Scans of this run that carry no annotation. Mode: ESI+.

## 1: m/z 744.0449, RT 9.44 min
# 8-33%
387.231
# >33%
447.289, 389.250, 115.075, 563.374, 175.132, 505.333, 117.091, 679.457, 621.418, 445.277, 737.500, 233.173, 742.490, 331.207, 503.314, 619.400, 313.195

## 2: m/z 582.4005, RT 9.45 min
# <8%
558.014, 579.357, 580.343, 337.109
# >33%
582.401

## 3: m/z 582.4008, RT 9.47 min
# <8%
579.343, 558.014, 580.353, 369.260, 337.104
# >33%
582.401

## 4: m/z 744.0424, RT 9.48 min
# <8%
677.442
# 8-33%
117.091, 115.075, 447.292, 389.251, 563.376, 505.331, 679.457, 503.316, 621.417, 175.131, 387.236, 445.277, 233.173, 737.493, 157.120, 186.122
# >33%
742.493

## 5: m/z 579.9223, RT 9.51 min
# >33%
173.154, 337.100

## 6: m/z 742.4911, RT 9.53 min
# <8%
117.092, 389.250, 621.417, 447.289, 175.133, 505.334, 563.381, 313.198, 619.401, 157.116, 503.311, 737.501, 445.267, 331.209, 719.481, 233.172
# 8-33%
115.074
# >33%
742.493

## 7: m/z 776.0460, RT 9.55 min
# 8-33%
115.075, 331.208, 313.198, 215.144, 157.122, 738.506
# >33%
117.091, 389.248, 505.333, 447.290, 563.374, 679.459, 621.416, 175.132, 186.124, 157.103, 737.498, 233.173

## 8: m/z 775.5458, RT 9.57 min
# 8-33%
506.338, 313.198, 157.104, 115.074, 622.417
# >33%
505.333, 447.291, 389.251, 563.376, 117.090, 175.132, 621.415, 679.456, 737.497, 186.123, 331.208, 233.174, 157.121

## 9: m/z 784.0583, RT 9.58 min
# 8-33%
244.165, 157.120, 331.209, 564.377, 99.080
# >33%
389.250, 175.133, 447.289, 505.336, 563.376, 117.092, 233.173, 679.452, 621.418, 725.824, 186.124, 115.076, 737.505

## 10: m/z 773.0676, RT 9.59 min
# 8-33%
186.123, 157.121, 313.193, 331.208, 157.102, 506.336, 445.273
# >33%
447.293, 117.091, 505.333, 389.249, 563.376, 679.458, 621.418, 175.132, 737.502, 233.174, 115.076

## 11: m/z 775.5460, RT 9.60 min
# 8-33%
157.102, 233.172, 331.208, 445.276, 448.292, 157.121, 313.197
# >33%
447.292, 563.376, 117.091, 505.333, 621.416, 389.250, 175.132, 679.459, 115.075, 737.500, 186.123

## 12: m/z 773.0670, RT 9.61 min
# 8-33%
157.121, 331.210, 387.233, 680.463, 503.319, 157.103
# >33%
505.334, 447.292, 117.091, 175.132, 389.250, 563.372, 621.416, 679.458, 115.075, 737.498, 233.174, 186.124

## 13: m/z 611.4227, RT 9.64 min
# <8%
424.368, 173.151, 117.086, 609.414
# 8-33%
423.360
# >33%
611.421

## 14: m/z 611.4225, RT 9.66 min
# <8%
423.364, 173.153, 115.110, 609.351, 81.032
# >33%
611.422

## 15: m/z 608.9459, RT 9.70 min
# >33%
115.111, 173.152

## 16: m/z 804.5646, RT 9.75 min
# 8-33%
115.076, 186.123, 157.121, 331.208, 680.460, 506.338, 448.293, 313.197
# >33%
447.290, 505.333, 621.416, 563.378, 117.091, 389.251, 175.131, 679.458, 233.173, 737.501

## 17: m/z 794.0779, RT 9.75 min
# <8%
349.251, 101.096, 204.151, 176.133
# 8-33%
157.120, 87.045, 99.080, 166.126, 367.270, 309.227, 118.095, 425.309
# >33%
108.086, 117.091, 175.132, 233.175, 137.106, 115.076

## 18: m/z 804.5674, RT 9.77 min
# 8-33%
331.211, 506.338, 745.175, 622.417
# >33%
447.291, 505.334, 563.375, 389.251, 117.090, 621.418, 679.458, 175.132, 737.501, 233.175, 115.076, 795.542, 186.123, 157.120

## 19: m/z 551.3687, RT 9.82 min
# <8%
232.109, 307.110, 481.239, 209.030, 175.069, 247.048, 233.111, 251.059, 548.050, 155.079, 204.090, 505.333, 549.345, 203.089
# 8-33%
174.072, 249.062, 494.001
# >33%
551.368

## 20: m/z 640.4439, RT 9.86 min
# <8%
337.103, 325.193
# >33%
640.443

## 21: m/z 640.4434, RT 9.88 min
# <8%
325.198, 173.151, 337.104
# >33%
640.443

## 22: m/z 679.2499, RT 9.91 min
# <8%
677.409, 367.142, 365.069, 366.069
# 8-33%
366.138, 338.105
# >33%
365.135, 337.103

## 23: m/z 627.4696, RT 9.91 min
# <8%
115.112, 117.091, 623.029, 477.998, 479.990, 560.022, 231.195, 371.242, 624.376, 540.001, 427.302, 623.940, 395.976, 417.963
# 8-33%
625.032, 542.008, 173.153
# >33%
624.031

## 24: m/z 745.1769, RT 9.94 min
# <8%
117.089, 438.282, 467.296, 447.292, 389.249, 409.262, 505.327, 337.100, 467.805, 525.346, 438.790, 232.111, 554.380, 563.374
# >33%
745.174

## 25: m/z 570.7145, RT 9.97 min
# <8%
249.062, 174.072, 261.135, 232.112, 155.078, 203.092, 233.116, 568.485, 204.088, 447.294, 481.225, 99.081, 331.199, 505.339, 423.190, 305.091
# >33%
570.716

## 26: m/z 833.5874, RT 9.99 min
# 8-33%
331.208, 233.175, 622.422, 99.081
# >33%
117.091, 447.291, 505.334, 621.417, 389.249, 175.132, 563.375, 679.459, 737.499, 186.123, 157.103, 157.121, 795.539, 445.274

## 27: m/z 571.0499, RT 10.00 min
# <8%
174.077, 204.087, 232.115, 337.103, 233.114, 447.292, 261.108, 203.109, 249.063, 365.146, 505.332, 251.054
# >33%
571.050

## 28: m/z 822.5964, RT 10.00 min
# 8-33%
166.127, 425.306, 159.137, 309.228, 367.266, 204.150, 291.216, 176.135, 231.158
# >33%
117.091, 108.086, 175.133, 157.122, 233.174, 115.075, 137.106, 99.080, 87.045

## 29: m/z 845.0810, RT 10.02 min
# <8%
563.371, 447.294, 679.454, 175.132, 505.334, 233.174, 117.091, 621.416, 186.123, 389.249, 157.104, 737.513, 506.336, 735.490, 795.548, 313.205
# 8-33%
843.569
# >33%
845.081

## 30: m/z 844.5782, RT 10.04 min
# <8%
447.291, 679.460, 621.417, 186.120, 737.499, 563.381, 505.329, 337.104, 389.254, 175.130, 117.089, 795.538, 244.164, 99.083, 331.206, 564.383, 843.061
# >33%
844.578

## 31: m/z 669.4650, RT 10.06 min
# <8%
667.402, 365.138
# >33%
669.462

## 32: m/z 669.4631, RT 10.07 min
# <8%
667.398, 173.153, 365.134, 337.106
# >33%
669.464

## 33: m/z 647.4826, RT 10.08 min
# <8%
173.150, 99.079, 157.117, 233.174
# 8-33%
338.103, 117.092, 175.131
# >33%
337.103

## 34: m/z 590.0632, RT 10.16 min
# <8%
204.086, 365.147, 233.112, 563.372, 389.250, 505.337, 203.094, 380.246, 117.090, 174.069, 175.070, 247.047, 232.112, 559.013, 409.262, 587.052
# >33%
590.063

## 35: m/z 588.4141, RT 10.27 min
# 8-33%
586.046, 174.074, 249.061, 447.293, 467.309, 203.091, 117.093, 505.333, 155.079, 232.112, 476.002, 455.990, 233.109, 559.026, 563.374, 351.227, 438.285
# >33%
558.020

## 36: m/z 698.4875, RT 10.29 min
# <8%
173.154, 337.109
# >33%
698.485

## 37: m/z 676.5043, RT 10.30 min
# <8%
117.090, 288.880, 252.859, 175.133, 286.883
# 8-33%
366.138, 338.108
# >33%
365.135, 337.106

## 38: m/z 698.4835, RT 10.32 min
# <8%
115.111
# >33%
698.484

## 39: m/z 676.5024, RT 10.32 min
# <8%
117.092, 338.106, 286.886, 288.875, 175.128, 115.076, 292.877, 173.149
# 8-33%
366.142
# >33%
365.134, 337.104

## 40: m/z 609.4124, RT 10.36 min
# <8%
174.072, 232.113, 505.337, 389.252, 447.298, 117.088, 409.260, 155.074, 563.377, 115.074, 445.279, 438.292, 249.061, 351.225, 262.132, 380.238, 157.107
# >33%
609.411

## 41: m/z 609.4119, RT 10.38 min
# <8%
389.251, 155.079, 505.336, 409.265, 261.133, 438.285, 174.070, 232.111, 203.091, 175.133, 117.089, 447.290, 563.373, 175.069, 467.305, 503.318, 496.326
# >33%
609.411

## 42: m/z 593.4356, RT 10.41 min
# 8-33%
99.081, 313.201, 564.380, 233.170, 195.149
# >33%
108.086, 175.133, 447.291, 117.091, 157.122, 505.335, 389.251, 87.045, 166.127, 137.107, 331.209, 115.074, 563.375

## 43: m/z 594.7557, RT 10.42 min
# 8-33%
233.174, 448.295, 186.122, 564.376, 445.274
# >33%
108.086, 117.091, 505.332, 447.293, 175.132, 157.121, 115.075, 137.106, 389.250, 99.080, 563.375, 166.128, 87.045

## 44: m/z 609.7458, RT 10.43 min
# <8%
447.291, 563.378, 505.330, 117.091, 409.266, 389.250, 380.241, 232.113, 496.326, 249.062, 174.072, 175.072, 467.310, 203.091, 99.079, 481.234, 503.320
# >33%
609.745

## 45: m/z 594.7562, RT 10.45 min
# 8-33%
233.172, 99.080, 115.075, 166.128, 331.209, 487.324, 448.294, 506.340
# >33%
108.086, 117.090, 447.292, 175.133, 389.249, 157.122, 505.331, 87.045, 563.379, 137.107

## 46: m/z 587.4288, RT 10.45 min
# <8%
116.079, 367.268, 159.137, 475.992, 176.137, 79.067
# 8-33%
108.086, 157.123, 233.172, 137.106, 118.093, 559.016
# >33%
117.090, 558.014, 175.132, 99.081, 87.045, 115.075

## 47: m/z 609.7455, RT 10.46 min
# <8%
447.290, 563.375, 389.249, 174.073, 467.310, 505.332, 117.090, 232.111, 409.266, 175.131, 438.281, 115.074, 448.293, 261.132, 371.239, 409.767, 233.109
# >33%
609.745

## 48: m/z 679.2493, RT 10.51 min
# <8%
677.412, 288.878, 367.141, 365.076, 270.872
# 8-33%
366.139, 338.106
# >33%
365.135, 337.103

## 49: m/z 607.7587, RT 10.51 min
# >33%
117.091, 203.092, 99.081, 233.173, 389.246, 174.073, 380.243, 447.292, 505.336, 175.132, 157.121, 232.112, 563.380, 155.080, 154.055, 448.296, 204.092, 186.119

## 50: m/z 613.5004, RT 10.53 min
# <8%
609.749, 610.749, 108.086, 117.090, 389.251, 609.409, 611.090, 203.094, 87.045, 505.336, 137.104, 447.284, 503.319, 611.372, 563.366
# 8-33%
610.080, 610.414
# >33%
613.501

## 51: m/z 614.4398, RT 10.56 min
# 8-33%
389.257, 137.107, 371.241, 445.278, 157.102, 291.218, 99.081, 503.319
# >33%
108.087, 117.091, 157.121, 505.336, 563.376, 175.131, 447.294, 233.174, 87.045, 115.074

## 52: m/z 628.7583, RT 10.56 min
# <8%
621.413, 409.265, 313.196, 175.133, 447.292, 505.326, 389.248, 186.123, 174.073, 625.035, 351.227, 409.768, 233.118, 203.091, 564.381, 438.286, 342.216
# >33%
628.758

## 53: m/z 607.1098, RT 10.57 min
# 8-33%
563.374, 108.086, 605.424, 79.063, 203.087
# >33%
117.089, 115.075, 175.134, 87.046, 157.121, 233.173, 99.081

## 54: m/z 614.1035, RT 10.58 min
# 8-33%
115.077, 331.204, 159.140, 445.270, 448.295
# >33%
117.090, 175.132, 447.292, 108.086, 137.106, 157.123, 505.334, 87.044, 389.247, 166.128, 99.080, 563.366, 233.172

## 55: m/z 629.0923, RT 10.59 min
# <8%
621.417, 505.338, 389.252, 447.295, 204.092, 175.134, 380.245, 438.790, 117.091, 232.116, 506.350, 563.389, 445.276, 467.303, 313.197, 286.884, 496.330
# >33%
629.093

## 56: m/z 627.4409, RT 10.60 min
# <8%
447.292, 409.265, 621.425, 438.286, 380.244, 174.073, 232.112, 389.254, 175.132, 496.329, 560.018, 505.331, 438.784, 496.837, 563.374
# 8-33%
625.037, 542.012
# >33%
624.033

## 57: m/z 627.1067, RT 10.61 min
# <8%
447.291, 389.248, 505.337, 467.308, 621.414, 175.132, 438.289, 203.092, 563.373, 477.995, 232.109, 560.022, 117.090, 380.245
# 8-33%
625.036, 542.014, 623.030
# >33%
624.035

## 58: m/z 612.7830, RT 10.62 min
# 8-33%
610.079, 445.277
# >33%
117.092, 108.086, 505.335, 175.131, 447.291, 157.122, 137.107, 115.075, 233.176, 166.127, 87.044, 389.252, 609.748, 563.380, 99.082, 609.415

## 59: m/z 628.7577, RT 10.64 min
# <8%
447.295, 621.417, 505.336, 389.248, 563.380, 438.290, 467.303, 438.790, 380.247, 117.090, 175.130, 249.062, 409.264, 174.073, 496.333, 351.224, 233.175
# >33%
628.758

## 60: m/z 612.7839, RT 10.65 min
# 8-33%
99.081, 609.742, 331.209, 186.123, 291.217, 429.281
# >33%
108.086, 117.090, 137.106, 447.293, 175.132, 233.175, 505.334, 157.123, 389.249, 87.044, 115.074, 563.382

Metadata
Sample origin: Homo sapiens
Mass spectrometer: maXis
Study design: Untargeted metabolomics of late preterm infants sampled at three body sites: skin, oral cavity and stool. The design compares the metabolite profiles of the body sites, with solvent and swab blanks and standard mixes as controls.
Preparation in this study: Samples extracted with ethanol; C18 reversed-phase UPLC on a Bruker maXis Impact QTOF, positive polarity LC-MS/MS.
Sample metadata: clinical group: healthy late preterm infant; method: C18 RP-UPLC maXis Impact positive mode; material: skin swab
